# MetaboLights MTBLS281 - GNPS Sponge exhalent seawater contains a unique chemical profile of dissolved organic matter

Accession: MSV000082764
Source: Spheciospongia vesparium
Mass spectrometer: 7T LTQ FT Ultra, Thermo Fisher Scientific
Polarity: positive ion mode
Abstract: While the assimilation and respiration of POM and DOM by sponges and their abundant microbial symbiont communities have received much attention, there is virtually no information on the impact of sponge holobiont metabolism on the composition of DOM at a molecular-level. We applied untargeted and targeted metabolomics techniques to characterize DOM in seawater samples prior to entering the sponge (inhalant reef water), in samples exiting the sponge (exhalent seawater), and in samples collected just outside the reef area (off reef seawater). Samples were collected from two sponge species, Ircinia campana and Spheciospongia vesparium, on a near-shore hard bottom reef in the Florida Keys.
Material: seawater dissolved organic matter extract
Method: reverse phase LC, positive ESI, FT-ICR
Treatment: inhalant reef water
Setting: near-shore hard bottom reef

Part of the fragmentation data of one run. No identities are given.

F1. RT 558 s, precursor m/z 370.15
240.0933 26
283.1393 28
296.1362 30
308.1004 46
309.1972 40
310.0765 52
314.0083 29
323.2277 76
324.2019 115
325.2280 75
326.1719 96
327.0392 57
333.2140 27
334.2383 142
335.0849 80
338.0979 56
342.1695 40
351.2348 301
352.0719 1000
353.0937 345
360.4299 26
361.0809 45

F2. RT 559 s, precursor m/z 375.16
216.2311 90
262.1914 34
311.0694 62
312.0734 74
313.1256 71
314.0599 72
315.1487 75
316.1308 64
328.1614 65
329.0993 109
330.2097 294
331.1795 168
332.1838 84
338.2239 44
339.1165 94
345.2748 34
347.0838 49
356.2223 494
357.0971 1000
358.1032 272
365.9157 48
375.1586 135

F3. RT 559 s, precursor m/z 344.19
147.9830 1000
243.0933 174
244.0569 28
281.0320 25
282.0861 48
284.1061 86
284.9994 60
286.1570 26
298.0899 99
299.0629 45
300.1780 114
301.1112 38
308.1784 94
309.0826 55
312.2460 50
313.2373 27
314.2942 25
316.3144 45
325.1731 29
326.1269 812
327.0539 252
335.1210 31

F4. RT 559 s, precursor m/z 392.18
234.1565 58
286.2215 44
288.2110 30
294.1926 30
306.0451 35
328.2115 47
330.2406 71
332.2259 86
333.1124 33
346.1841 153
347.0421 38
348.1911 153
349.0691 29
356.0942 198
357.1170 39
360.2118 48
362.1441 52
364.1962 38
373.2358 42
374.1526 1000
375.0770 122
383.4455 31

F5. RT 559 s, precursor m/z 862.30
358.1753 64
581.1332 84
662.7989 86
688.3605 63
728.4061 65
729.9514 65
754.3220 64
772.0905 101
782.4070 168
797.7031 83
800.2405 104
808.2275 64
812.7851 117
818.3087 157
822.4951 122
825.9222 60
827.2056 73
842.7437 63
843.5170 444
844.1102 1000
844.9464 211
853.7427 67

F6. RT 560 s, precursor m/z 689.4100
371.4335 49
500.1199 36
591.4700 34
608.3484 84
609.1923 37
627.1663 88
628.1778 61
629.1615 38
643.2848 78
645.1084 218
645.6718 51
646.3707 61
649.2112 92
653.1631 203
654.0617 138
656.9033 41
659.1428 34
668.2020 57
670.3524 46
671.2283 1000
672.1249 258
679.8447 74

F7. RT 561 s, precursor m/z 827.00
406.1516 99
417.2552 71
496.0862 66
509.1729 67
544.2925 70
651.1820 73
729.1124 170
731.2578 74
742.1093 107
746.9873 176
753.5267 120
764.2866 98
765.2807 82
767.6865 68
781.1886 84
782.2639 399
783.1875 417
790.1373 282
791.1639 168
803.0502 66
808.2284 1000
809.0615 969

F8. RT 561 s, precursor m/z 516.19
385.1563 32
428.3355 33
436.1079 36
452.2120 60
453.2444 30
454.2317 82
455.3011 43
456.2852 33
463.0275 52
469.9667 103
471.1853 87
472.2433 158
473.0822 49
480.1375 181
481.1597 102
484.0759 57
485.4099 31
488.6599 38
497.4282 142
498.1985 1000
499.1251 283
507.0464 34

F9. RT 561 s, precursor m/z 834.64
587.2794 63
607.0532 35
630.0615 40
689.1453 41
700.2122 50
718.3831 37
737.7268 37
752.2178 44
754.0330 35
772.2952 83
789.2410 43
790.5719 106
791.3965 37
798.3331 128
799.0432 104
805.1096 61
812.1788 38
816.1419 1000
816.9386 404
817.5281 44
819.9499 41
822.6368 59

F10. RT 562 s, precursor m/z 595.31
400.2511 47
481.8621 18
508.1859 26
513.0435 20
522.2842 20
533.1510 57
534.2685 22
535.4889 21
536.2482 28
541.0605 24
550.0686 29
551.2020 105
552.1870 30
559.2252 80
560.1185 73
564.1429 31
568.0674 34
573.6450 22
576.3110 56
577.1782 731
578.2072 1000
586.1523 51

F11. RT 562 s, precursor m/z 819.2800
421.1716 42
557.6500 41
562.6030 76
575.1155 44
616.3990 55
638.2073 55
679.4909 41
721.2739 76
739.1572 62
756.8668 161
768.5831 67
770.2378 72
775.2065 256
782.2927 41
782.8610 46
783.4406 105
791.1930 48
800.3349 66
801.0756 1000
802.7334 87
803.7380 61
809.7499 40

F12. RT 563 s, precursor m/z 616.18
498.1649 51
516.0875 46
525.1503 37
553.2567 47
554.2288 85
555.3817 70
556.4361 42
561.2029 44
562.9094 40
570.3181 57
571.2373 104
572.1726 201
573.1341 34
579.2698 53
580.2585 231
581.1597 137
583.9893 78
597.2375 379
598.1102 1000
599.1463 350
606.6361 61
607.4531 73

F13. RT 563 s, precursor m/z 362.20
204.2296 38
205.0616 61
234.2751 69
262.1504 34
282.0734 28
289.2443 35
299.1445 48
300.1532 79
301.2344 29
302.1752 60
304.0593 33
316.1047 145
317.1595 81
318.1031 128
326.2766 113
327.0924 71
330.0998 29
334.1097 51
343.1374 223
344.1732 1000
345.0991 334
362.1966 104

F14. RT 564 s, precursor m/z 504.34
177.1667 28
221.1237 21
265.1465 26
309.1278 19
353.1240 22
371.1226 43
397.0830 12
415.1839 30
416.2283 17
441.1070 30
442.1841 37
444.2238 19
450.2765 16
458.2703 59
459.1687 1000
460.1987 72
461.1223 28
468.2402 100
469.0036 64
472.2626 28
486.1782 454
487.1129 244

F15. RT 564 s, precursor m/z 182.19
82.8842 79
100.0071 1000
123.9928 13
135.9269 29
138.0474 18
140.0000 57
153.9786 27
163.9966 185
165.1073 29

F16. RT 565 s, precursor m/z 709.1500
442.2857 33
545.0310 43
608.5118 36
609.1402 33
628.2882 41
647.1860 37
648.3234 64
651.1256 44
655.3406 58
662.5225 34
663.1528 113
664.1577 79
665.2415 137
668.2751 36
672.2626 102
673.1946 168
674.0937 37
689.8813 124
690.3846 342
691.2618 1000
692.1940 170
700.4055 73

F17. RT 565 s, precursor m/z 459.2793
132.9801 211
176.9653 361
221.0097 188
265.0284 215
282.9782 47
309.1789 140
327.0910 74
353.1198 121
371.2016 326
396.2627 51
397.1101 111
398.1570 92
413.1758 111
414.1717 97
415.1676 424
416.2926 74
423.1487 179
431.2891 51
440.1849 446
441.1508 1000
442.1631 474
450.1407 56

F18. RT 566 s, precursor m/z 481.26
392.1678 53
410.1925 52
413.2491 39
417.1136 47
419.2528 102
420.1955 119
421.1687 54
427.1606 79
435.1078 120
436.2182 190
437.0875 189
438.1906 118
444.0457 42
445.2297 241
446.2338 62
448.2633 38
449.0388 78
462.3016 639
463.1971 1000
464.1703 442
465.4146 44
472.5029 89

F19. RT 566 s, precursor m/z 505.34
371.3936 33
416.4197 63
425.1243 40
426.3416 27
441.1920 29
443.1410 76
444.2245 39
446.3418 46
459.1437 238
460.1993 914
461.1346 146
462.1667 78
469.0972 148
470.0038 65
472.8600 58
473.4384 39
477.0163 27
486.5750 108
487.1700 1000
488.2861 408
495.8098 66
496.4643 60

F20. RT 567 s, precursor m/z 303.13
148.9958 50
163.0143 53
175.1114 54
199.0397 66
200.0847 98
215.1227 65
241.1270 62
242.0367 54
243.1120 101
244.1101 459
245.0915 83
256.1306 68
257.1303 136
258.1147 129
259.0898 197
260.0287 78
261.0588 81
271.1903 55
275.1476 73
284.2036 266
285.1165 1000
286.1837 121

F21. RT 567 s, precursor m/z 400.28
172.0914 179
201.0804 65
229.1047 240
260.1140 294
271.1866 33
290.1033 31
292.1897 30
321.8930 34
338.1455 61
339.1991 31
340.2452 54
346.1025 31
354.2283 97
355.1225 66
356.2940 154
357.1327 62
364.1383 110
365.0096 106
368.1368 57
372.1715 51
382.1506 1000
383.1340 248

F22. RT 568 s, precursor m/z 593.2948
217.2500 101
218.1407 92
276.2072 91
398.1688 133
452.1970 43
495.3531 39
507.1830 39
511.3704 49
531.4388 61
532.4156 86
539.0715 70
547.0356 57
548.2086 61
549.2496 158
550.3038 56
557.1122 164
558.0021 55
561.1130 54
574.4447 208
575.2736 1000
576.2259 375
584.5851 54

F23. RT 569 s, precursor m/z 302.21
148.9379 44
174.0760 56
189.2424 53
199.2195 61
201.1357 43
202.0098 57
228.1665 51
230.2352 54
238.1673 49
242.0575 105
244.0885 109
246.1014 52
256.0799 164
257.0862 76
258.1060 230
259.1614 46
260.0866 81
266.8755 71
270.0260 49
274.1343 94
284.1192 1000
285.1527 435

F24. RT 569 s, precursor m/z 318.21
158.0893 42
172.0631 115
176.1245 30
214.1430 891
232.1810 33
245.9439 29
248.2143 43
256.1874 51
258.0969 56
259.1390 54
262.0237 28
272.0817 183
273.1191 41
274.1128 125
275.2134 42
276.0996 37
282.2068 73
282.9398 52
290.2068 57
300.1788 1000
301.0365 210
309.2924 44

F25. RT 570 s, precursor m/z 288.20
134.0216 55
160.1837 18
164.9698 17
172.1038 64
175.1194 23
198.1382 55
200.0646 245
214.2391 33
228.1523 41
229.1465 19
240.2068 16
242.1577 489
243.0676 65
244.0785 80
245.0431 35
252.0827 40
252.9728 20
256.0654 16
259.0663 16
260.1985 32
270.1766 1000
271.0908 102

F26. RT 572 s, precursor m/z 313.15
130.9915 11
147.9974 55
148.9380 116
166.0242 236
181.0755 21
251.0849 18
253.0699 15
266.9890 36
268.0616 27
269.0386 23
269.9980 11
270.9654 20
277.0593 41
281.1647 14
294.2446 17
295.1460 281
296.1117 1000
304.0981 13

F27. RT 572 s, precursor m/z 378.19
288.1790 31
289.2062 18
290.2346 15
314.3070 22
315.1601 16
316.2449 37
317.0155 32
318.1557 40
320.1060 16
331.1739 27
332.1116 61
333.0836 39
334.1255 71
335.1868 15
342.1939 55
343.1249 34
346.2631 34
350.1083 24
359.1567 140
360.1950 1000
361.1282 230
369.0642 35

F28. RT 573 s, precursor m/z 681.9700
332.2137 55
441.2625 33
516.1159 41
538.5176 34
594.3391 36
601.0916 38
602.2591 36
609.1827 35
611.3975 39
620.3128 86
621.2819 33
626.9964 61
635.2079 62
636.1905 37
637.1827 169
638.2015 255
645.1705 146
646.1387 167
650.2996 46
663.1418 1000
664.2121 483
665.2440 35

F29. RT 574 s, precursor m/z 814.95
493.2590 57
509.0610 56
631.5259 77
724.3704 57
752.2992 113
753.4024 75
759.9417 144
760.7143 82
761.2708 90
767.9305 121
770.2013 184
771.2627 227
775.0004 60
778.2190 234
779.1954 118
783.9482 73
795.7539 221
796.3275 1000
797.0641 573
797.9318 110
805.1587 199
806.0266 59

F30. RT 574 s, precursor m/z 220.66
149.0629 42
149.9519 61
159.9242 45
161.0157 88
162.0285 43
163.1133 41
164.2006 36
173.9782 88
175.0479 107
176.0779 51
177.0311 91
178.0194 148
179.0527 158
183.8560 34
185.1413 41
188.0743 49
191.9995 155
193.2031 180
202.0384 840
202.9824 1000
204.0505 120
205.2497 31

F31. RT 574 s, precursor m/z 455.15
220.1461 285
221.1461 66
248.2694 67
262.1047 89
263.1434 124
276.1255 93
334.1884 231
392.2427 832
393.1696 379
394.1966 350
400.1708 82
408.2464 71
409.0992 117
410.1793 444
411.1721 249
412.2202 205
418.2140 251
419.0473 183
423.1161 70
436.2308 859
437.1772 1000
438.2121 286

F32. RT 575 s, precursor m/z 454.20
176.0820 55
178.0645 51
220.1915 192
248.1081 60
262.1225 106
263.1251 71
276.1149 78
288.1753 42
334.2199 160
348.2430 59
374.2440 46
392.1541 1000
393.0961 241
408.1931 44
409.1273 45
410.2155 499
411.1853 121
418.1891 206
419.1809 94
435.2517 226
436.1483 698
437.2151 196

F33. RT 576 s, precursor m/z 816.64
324.1120 32
493.9779 29
591.1384 56
687.3008 28
703.4337 34
718.3788 33
726.2444 29
727.1739 27
734.0632 42
754.4168 65
755.1063 29
756.0630 32
758.1115 33
762.8030 98
772.2922 192
780.1382 197
780.9364 39
783.8129 33
785.2312 74
798.2215 1000
799.3257 160
807.7349 31

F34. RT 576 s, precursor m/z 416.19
302.1905 39
326.1543 32
334.0771 34
354.1345 87
355.2031 44
356.2798 41
357.2886 33
362.0126 31
363.0538 52
370.1240 163
371.2174 99
372.1504 197
373.1071 41
380.1971 102
381.0083 144
384.1690 100
388.1170 68
397.2811 122
398.1512 1000
399.0282 352
406.8285 144
407.8403 30

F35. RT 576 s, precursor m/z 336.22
190.9507 14
191.9883 13
204.2540 14
247.2070 13
248.2489 14
262.1193 12
272.1220 124
273.0813 13
274.1924 35
276.1370 61
290.1754 144
291.1382 21
292.1566 68
292.9572 12
294.0978 16
300.1286 128
301.1774 19
304.0903 21
306.2368 17
308.2481 20
318.1630 1000
319.0228 134

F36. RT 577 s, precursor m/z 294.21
153.0499 52
179.1615 68
189.0917 86
199.1401 173
203.0686 64
213.0707 153
217.0671 90
223.0423 78
231.1094 198
232.0850 54
234.1523 83
241.1413 279
247.2029 67
248.1604 166
249.1364 129
250.1313 91
258.0889 815
259.1407 1000
266.1285 60
276.0992 818
277.0816 172
294.2065 123

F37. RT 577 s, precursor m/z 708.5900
603.0834 88
610.1833 65
611.3024 59
628.1292 88
637.1180 95
646.0557 91
654.5107 130
662.1653 90
663.1946 74
664.2780 128
665.2920 109
672.0815 144
672.8105 51
673.3240 56
676.4720 53
685.8295 56
690.1266 1000
690.7042 286
691.3160 301
692.2319 62
698.6884 64
699.3525 142

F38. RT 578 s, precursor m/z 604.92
443.3051 50
524.9620 52
533.1273 105
540.2031 48
541.3000 79
542.1890 91
542.7683 74
543.3258 104
550.8234 53
559.0510 85
560.2704 195
561.3172 171
568.0237 144
569.1241 321
570.2067 53
573.0934 71
582.2258 51
586.2027 979
587.1478 1000
588.0508 116
595.1316 48
595.7354 51

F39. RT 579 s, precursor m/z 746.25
395.1372 36
425.1871 52
501.3922 39
542.6907 45
611.2605 29
630.3696 49
639.7930 31
656.2947 43
658.1482 82
667.9661 29
683.1472 59
684.3713 34
701.4790 67
702.1390 84
702.6806 38
710.2035 149
711.1962 64
717.5126 30
727.2726 105
728.1364 1000
729.1023 92
736.6563 60

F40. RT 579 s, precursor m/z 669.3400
403.1865 27
541.2202 27
581.2051 35
606.1274 28
607.1208 146
608.0657 65
610.0751 29
615.2298 49
624.2349 88
625.2210 144
626.0795 96
633.0843 233
634.0270 51
637.0914 69
638.7191 54
641.4800 34
642.2750 43
650.4369 31
651.1442 1000
652.2121 267
659.6507 60
660.4200 52

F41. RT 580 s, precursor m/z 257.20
113.9411 381
186.1789 36
194.8957 50
197.0199 70
198.0946 220
199.0500 31
210.9719 177
212.0718 75
213.0349 63
214.1921 68
215.0663 93
216.0511 32
221.0675 94
222.2372 63
224.9916 50
227.1285 28
229.1488 170
230.1385 32
238.1230 32
239.0944 1000
240.0595 573
243.0598 33

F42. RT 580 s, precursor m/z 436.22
125.9947 160
143.0162 54
168.0711 51
169.9944 313
319.1343 53
362.1926 39
363.1320 732
372.1857 38
374.2294 56
375.2335 157
376.0970 58
390.1495 109
391.2469 73
392.2127 139
393.2599 51
400.1854 88
401.1413 89
404.1066 60
417.1377 190
418.1644 1000
419.0901 225
426.8689 43

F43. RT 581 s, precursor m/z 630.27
550.4183 49
558.0544 48
559.2840 49
568.3234 72
576.2467 84
576.9801 49
584.2020 78
585.3212 48
586.2188 258
593.7447 58
594.2825 124
595.1287 193
598.2650 63
600.4362 44
602.2038 33
608.0824 34
611.3461 120
612.1038 1000
613.1847 356
620.5764 112
621.1288 81
621.8669 78

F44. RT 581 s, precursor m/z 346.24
196.2327 30
246.0699 57
268.1513 28
272.2361 38
273.1891 27
274.1100 41
282.1060 26
284.2366 68
286.2043 88
287.0085 26
288.1878 34
300.1290 235
301.0876 78
302.1109 161
303.0788 45
304.2026 35
310.1510 117
311.1317 89
313.8941 38
318.1104 212
328.1318 1000
329.1053 254

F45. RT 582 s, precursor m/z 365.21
146.9448 93
187.1250 130
231.0809 307
232.0337 37
276.2268 39
281.1219 446
282.1198 52
301.1365 63
303.1277 46
304.2221 53
305.1230 33
309.1636 60
319.0655 164
320.2017 102
321.1258 551
322.0671 88
328.2376 28
329.0543 103
332.9817 59
346.2338 159
347.0935 1000
348.1286 669

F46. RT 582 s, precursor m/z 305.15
205.0142 814
206.0919 44
217.1870 25
221.0401 26
231.0585 31
241.1063 33
243.1380 42
245.0841 116
246.0803 40
258.0623 49
259.0995 181
260.2131 86
261.0353 70
262.1347 26
263.1049 47
269.1291 62
273.1383 60
275.1597 158
277.0879 77
286.2472 207
287.1123 1000
288.1241 132

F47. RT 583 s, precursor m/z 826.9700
350.1315 64
659.2069 97
677.0768 70
706.3016 68
737.2124 60
746.7998 132
764.3582 139
767.3672 65
772.1294 79
780.2228 96
781.9812 260
782.9130 171
783.4461 131
790.2866 306
791.1127 287
794.9286 72
795.7277 119
798.3825 68
808.0838 1000
808.5847 589
809.1939 781
810.1937 60

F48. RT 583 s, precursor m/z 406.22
220.1445 34
320.3432 17
323.9539 21
330.2629 19
342.1552 34
344.3215 43
345.1923 17
346.3093 36
348.1832 17
348.9578 18
360.1997 75
361.1324 51
362.2223 1000
363.2112 27
370.1402 94
371.1248 37
374.2373 40
376.1462 17
378.1260 23
387.3480 39
388.1899 643
389.1781 151

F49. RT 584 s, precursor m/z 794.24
334.2498 44
539.3226 35
572.1019 36
634.4243 45
644.2014 31
684.1297 64
714.5905 74
731.4567 33
732.3651 67
748.1483 45
749.7039 60
750.3620 222
751.3441 33
757.4846 33
758.1067 181
758.9603 80
762.4685 47
764.4836 38
775.2631 206
776.2236 1000
777.2136 95
785.8542 37

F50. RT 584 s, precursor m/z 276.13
162.0305 30
176.1136 25
188.0824 55
202.2101 27
204.1449 44
206.0884 36
207.1915 87
216.0482 48
217.1148 30
230.0717 251
231.1229 47
232.1010 121
232.9760 27
234.1013 54
240.0909 37
244.1605 44
246.1350 31
247.2336 25
248.0492 82
257.2395 61
258.1163 1000
259.0224 53

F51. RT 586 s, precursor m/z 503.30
177.0146 172
221.0307 84
265.2170 67
309.3032 74
353.0928 53
371.1252 58
397.1487 43
415.2418 113
423.1973 46
431.1836 54
440.1159 47
441.0685 92
443.1066 61
457.0925 72
458.0997 62
459.1697 247
460.2843 54
467.2545 123
468.0942 90
476.2130 46
485.0832 1000
486.0825 343

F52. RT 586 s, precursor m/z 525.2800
258.1521 21
379.2850 27
445.2362 20
463.1371 95
464.0819 38
465.2929 35
471.2440 57
472.0056 19
477.2369 20
479.1393 79
480.1428 34
481.1529 145
482.3457 73
483.4788 19
489.0947 147
490.1465 87
493.1542 49
503.6607 19
506.3543 53
507.1626 1000
508.1039 351
515.8958 56

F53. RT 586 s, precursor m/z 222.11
134.0907 12
136.1039 38
138.1022 12
150.0463 10
152.0413 20
161.9527 21
176.0104 377
177.0008 24
178.1193 41
179.0002 14
180.1129 47
193.1032 14
194.0859 105
203.1136 20
203.9894 1000
205.1100 31
207.0798 20
213.0346 10

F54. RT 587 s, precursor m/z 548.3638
176.9407 51
221.0525 22
265.0046 29
309.1635 29
327.1983 28
415.1498 38
459.2767 26
467.9565 16
485.1559 30
486.1089 21
487.2915 21
502.0543 16
502.7569 36
503.2623 1000
504.2430 57
512.2283 42
513.0809 51
516.1235 20
530.0624 342
531.1190 151
538.6116 20
539.7065 21

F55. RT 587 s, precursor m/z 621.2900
245.1889 68
257.1480 29
259.1358 72
304.2141 104
305.1761 76
317.1655 26
318.0845 40
426.1185 177
500.2481 110
541.1677 30
549.1877 40
559.2499 105
560.2505 65
567.2145 24
575.2278 31
577.2378 83
578.1478 28
585.2514 135
586.2374 34
602.4283 83
603.3018 1000
604.2410 226

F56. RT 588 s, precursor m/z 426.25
182.1094 18
298.1469 16
336.2253 27
364.2442 126
365.1467 19
366.1329 28
367.1069 19
373.0504 17
380.0854 59
381.1620 38
382.2891 102
383.2606 31
390.1835 139
391.1086 71
395.0321 17
398.0954 22
399.2084 20
407.2482 42
408.1937 1000
409.1266 298
410.0887 19
416.6898 21

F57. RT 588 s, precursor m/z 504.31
177.0942 39
177.9929 29
372.2061 30
398.1123 32
415.2797 28
416.3660 35
424.0490 27
440.1284 29
442.0726 68
444.0617 32
451.1624 53
458.1856 74
459.0950 42
460.2510 220
461.3391 40
468.2239 182
468.9757 90
472.1617 51
486.1271 1000
487.0721 473
494.7508 28
495.2684 32

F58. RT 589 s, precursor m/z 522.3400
352.8531 20
394.2523 32
396.2517 23
423.1745 24
433.1080 23
442.0499 43
443.1487 46
458.3489 42
460.3324 62
462.1187 52
468.4698 32
469.0906 30
476.1291 53
477.1598 62
478.1676 117
479.1826 34
486.1188 96
487.0259 123
490.0127 36
495.3637 22
504.1818 824
505.1853 1000

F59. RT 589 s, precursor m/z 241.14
122.9890 26
125.0292 27
163.1743 35
165.1255 51
167.1735 29
170.0969 35
177.0672 42
179.2160 44
181.0507 82
183.0346 30
185.0401 26
195.0920 131
196.1886 28
196.9527 47
199.0204 45
205.0874 124
208.9903 62
210.8796 33
213.0484 175
223.0786 1000
224.0403 75
226.0811 27

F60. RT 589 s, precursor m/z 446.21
346.3636 26
355.1517 29
357.2866 37
383.0744 41
384.2466 62
385.3521 28
386.3231 38
387.2523 29
399.0789 26
400.2669 109
401.2576 50
402.2891 169
403.1653 48
410.1549 142
411.0349 109
414.1333 33
416.3634 27
419.1081 38
427.2372 227
428.2024 1000
429.0907 371
429.9772 28

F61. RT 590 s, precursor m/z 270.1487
105.9314 40
130.0284 27
134.0401 67
144.0794 27
157.9340 74
170.0331 1000
171.0353 33
182.1586 24
184.1461 115
196.1812 79
198.1940 65
202.0036 132
208.0162 89
210.0582 364
211.0734 47
224.0740 551
226.0838 174
234.0957 503
238.0144 25
242.1274 136
252.0651 899
253.0671 50

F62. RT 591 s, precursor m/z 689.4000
491.2019 46
563.0612 40
595.1586 52
602.1501 41
609.2244 39
617.2579 33
624.8130 39
626.1157 38
627.2280 89
628.2377 34
629.1964 29
643.0465 79
645.1924 335
646.3906 34
648.4289 41
653.2336 140
654.3181 133
657.2588 52
662.1779 42
671.1462 1000
672.1767 205
679.8090 57

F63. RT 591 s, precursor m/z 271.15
133.9999 19
170.0380 118
170.9758 227
184.0735 22
184.9838 25
197.1111 40
199.1471 38
203.0218 29
209.1683 25
210.1257 24
211.0521 94
224.0913 38
225.1079 202
226.1266 38
227.0653 84
229.0839 26
235.1232 176
239.1688 16
243.0979 89
252.1169 56
253.1180 1000
254.0413 29
